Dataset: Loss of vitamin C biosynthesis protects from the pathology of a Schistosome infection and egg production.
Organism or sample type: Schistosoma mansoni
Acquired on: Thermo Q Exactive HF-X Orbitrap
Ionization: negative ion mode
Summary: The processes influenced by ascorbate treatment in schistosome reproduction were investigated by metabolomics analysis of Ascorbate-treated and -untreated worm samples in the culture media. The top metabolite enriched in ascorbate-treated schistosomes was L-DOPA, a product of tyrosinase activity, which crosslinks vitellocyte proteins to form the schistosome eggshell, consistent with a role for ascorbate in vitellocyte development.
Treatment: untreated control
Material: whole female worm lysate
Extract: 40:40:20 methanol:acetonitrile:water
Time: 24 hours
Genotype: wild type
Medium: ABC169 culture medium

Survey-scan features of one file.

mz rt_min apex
214.145 3.30 1.5e5
459.327 3.30 1.4e5
229.135 3.30 1.3e5
138.941 3.30 1.2e5
221.082 3.30 1.1e5
376.034 3.32 7.4e5
143.035 3.32 4.6e5
156.996 3.32 4.5e5
729.087 3.32 4.3e5
138.987 3.32 3.2e5
392.008 3.32 3.1e5
121.054 3.32 2.8e5
212.060 3.32 2.6e5
435.052 3.32 2.6e5
109.942 3.32 2.1e5
595.289 3.32 2.1e5
253.217 3.32 1.9e5
311.296 3.32 1.7e5
894.623 3.32 1.5e5
506.324 3.32 1.4e5
192.958 3.32 1.4e5
149.831 3.32 1.2e5
154.087 3.32 1.2e5
164.985 3.32 1.1e5
481.236 3.32 1.1e5
620.292 3.34 3.4e5
585.305 3.34 3.4e5
173.957 3.34 3.1e5
232.925 3.34 3.1e5
269.249 3.34 2.8e5
599.591 3.34 2.4e5
240.161 3.34 1.6e5
127.042 3.34 1.6e5
155.108 3.34 1.5e5
624.323 3.34 1.3e5
151.040 3.34 1.3e5
83.050 3.36 4.9e5
132.923 3.36 4.2e5
681.323 3.36 4.0e5
621.303 3.36 3.0e5
